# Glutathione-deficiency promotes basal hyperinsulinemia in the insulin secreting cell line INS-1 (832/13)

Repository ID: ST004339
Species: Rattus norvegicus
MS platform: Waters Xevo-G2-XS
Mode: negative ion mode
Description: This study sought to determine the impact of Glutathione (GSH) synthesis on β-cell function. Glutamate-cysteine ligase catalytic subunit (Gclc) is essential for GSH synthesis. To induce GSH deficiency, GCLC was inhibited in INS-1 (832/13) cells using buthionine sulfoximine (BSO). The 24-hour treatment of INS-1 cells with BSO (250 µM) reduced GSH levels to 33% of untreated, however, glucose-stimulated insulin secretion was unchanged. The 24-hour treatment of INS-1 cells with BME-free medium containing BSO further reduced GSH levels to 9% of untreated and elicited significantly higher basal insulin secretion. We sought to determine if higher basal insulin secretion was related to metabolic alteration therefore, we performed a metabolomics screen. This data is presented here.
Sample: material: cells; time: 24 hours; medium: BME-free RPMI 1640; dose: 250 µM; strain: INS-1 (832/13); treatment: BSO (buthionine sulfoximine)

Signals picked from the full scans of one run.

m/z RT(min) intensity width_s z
323.027 7.09 1.6e6 4 1
647.063 7.10 9.8e5 3 1
291.084 7.12 2.3e5 2 -
428.024 7.12 1.7e5 2 1
238.891 7.14 2.3e6 9 -
96.966 7.14 5.4e5 8 -
585.078 7.14 3.1e5 2 1
414.846 7.15 2.7e6 3 -
176.936 7.15 2.6e6 5 1
334.880 7.15 3.8e5 4 -
194.946 7.15 2.4e5 6 -
280.849 7.15 2.2e5 3 -
415.051 7.15 1.5e5 3 1
634.746 7.15 1.4e5 3 1
416.846 7.15 1.1e5 3 1
415.844 7.15 8.5e4 3 -
78.959 7.16 1.2e6 7 -
158.924 7.16 4.9e5 5 1
316.869 7.16 4.2e5 3 1
236.901 7.16 3.8e5 6 -
298.859 7.16 3.6e5 3 -
278.948 7.16 2.2e5 4 1
600.312 7.16 3.7e5 2 1
401.014 7.18 2.1e5 2 1
260.939 7.18 1.7e5 3 1
322.045 7.18 1.0e5 3 -
613.139 7.19 6.6e5 3 1
256.903 7.19 1.1e5 2 -
388.064 7.19 8.4e4 3 1
308.098 7.23 1.0e5 3 1
565.047 7.26 7.6e5 5 1
402.995 7.26 5.2e5 3 1
401.066 7.30 8.5e4 3 1
291.084 7.30 1.2e6 3 1
140.011 7.30 1.3e5 3 1
303.082 7.31 2.1e5 2 1
604.059 7.32 1.9e5 5 1
351.105 7.34 1.7e5 3 1
259.024 7.38 1.5e5 4 1
322.045 7.39 8.6e4 3 -
606.076 7.40 1.9e5 9 1
426.025 7.41 3.9e6 4 1
426.496 7.41 9.8e4 2 -
426.229 7.41 3.6e5 3 1
588.075 7.41 2.1e5 2 1
408.011 7.41 1.4e5 3 1
426.335 7.41 1.1e5 2 -
572.081 7.41 1.0e5 2 1
242.079 7.45 2.5e5 4 1
168.042 7.46 7.1e5 4 1
294.082 7.46 2.2e5 7 1
449.150 7.47 9.3e4 3 1
762.365 7.54 1.9e5 3 1
261.071 7.55 5.0e5 2 -
302.064 7.56 9.1e4 3 1
191.020 7.58 1.6e6 12 -
111.008 7.60 2.7e5 12 -
192.022 7.60 8.6e4 12 1
402.996 7.64 1.8e6 3 1
403.198 7.64 9.6e4 3 1
890.437 7.67 1.3e5 2 3
1072.514 7.73 9.9e4 2 2
425.080 7.74 3.2e5 3 -
259.024 7.74 1.3e5 2 1
480.981 7.76 6.5e5 2 1
495.955 7.76 2.9e5 2 1
371.928 7.76 1.3e5 2 1
238.891 7.77 1.6e5 4 -
426.022 7.77 9.2e5 4 1
506.213 7.77 7.0e5 4 1
527.965 7.77 2.0e5 5 1
408.010 7.77 2.0e5 4 1
506.328 7.77 1.9e5 4 -
506.507 7.77 1.9e5 4 -
507.485 7.77 1.6e5 3 -
507.329 7.77 1.4e5 3 -
352.923 7.77 1.4e5 3 1
944.456 7.77 1.3e5 2 3
516.970 7.77 1.1e5 3 1
587.979 7.77 1.0e5 4 1
507.619 7.77 9.6e4 3 -
505.993 7.78 4.8e6 4 1
852.742 7.78 2.0e5 2 3
829.394 7.79 2.0e5 3 1
829.063 7.80 1.3e5 3 3
338.988 7.81 9.6e5 2 1
405.115 7.82 1.1e5 2 1
1084.873 7.82 1.0e5 2 3
579.028 7.82 1.6e6 2 1
423.124 7.83 2.4e5 3 1
409.108 7.83 9.0e4 3 1
425.080 7.84 1.0e5 2 -
906.761 7.85 3.3e5 2 3
442.016 7.85 9.1e4 2 1
173.104 7.86 6.2e5 3 1
883.082 7.86 1.9e5 2 3
131.080 7.86 3.2e5 4 1
302.053 7.87 3.2e6 3 1
320.062 7.87 1.9e6 3 1
240.050 7.87 1.1e6 2 1
110.024 7.87 1.9e5 2 -
284.042 7.87 1.2e5 3 1
328.047 7.87 1.0e5 3 1
1137.031 7.88 1.5e5 2 2
757.683 7.88 9.4e4 2 3
1187.558 7.89 3.8e5 2 2
791.369 7.89 2.9e5 2 3
792.366 7.90 8.9e4 1 1
792.032 7.90 1.6e5 2 1
442.050 7.90 1.2e5 2 1
587.132 7.90 8.4e4 3 1
402.996 7.92 6.2e5 3 1
483.180 7.92 6.2e5 2 -
384.985 7.92 1.7e5 2 1
483.468 7.92 1.5e5 2 -
318.858 7.92 1.1e5 2 -
524.918 7.92 9.3e4 2 1
464.951 7.92 8.7e4 2 -
503.972 7.93 2.5e5 3 -
238.891 7.93 9.1e4 2 -
482.964 7.93 4.0e6 3 1
845.386 7.93 1.8e5 2 3
298.912 7.95 1.8e5 2 1
620.020 7.95 1.4e5 2 1
611.143 7.98 2.3e5 2 1
481.974 8.00 6.1e5 2 -
307.150 8.01 4.4e5 3 1
145.098 8.01 2.2e6 3 1
294.082 8.02 1.0e5 13 1
449.106 8.03 1.1e6 2 1
521.983 8.03 4.0e5 2 1
136.963 8.06 3.1e5 3 1
191.020 8.32 3.0e5 29 -
294.082 8.34 8.4e4 51 -
172.958 9.53 2.5e5 55 -
232.925 9.56 9.1e4 46 -
339.200 9.71 4.2e5 9 -
311.170 9.71 1.1e5 11 1
325.185 9.72 1.1e6 10 1
255.235 9.77 3.5e5 16 -
196.993 10.07 1.1e5 17 1
94.980 10.07 5.2e5 26 -
76.969 10.07 1.9e5 26 -
172.958 10.08 1.8e5 14 -
119.016 10.09 1.2e5 29 1
255.232 10.22 2.6e5 50 -
237.090 10.32 1.1e5 49 1
255.232 11.06 1.7e5 2 -
255.232 11.74 2.0e5 40 -
255.235 11.78 2.0e5 3 -
255.235 11.86 2.0e5 4 -
255.232 11.93 2.1e5 9 -
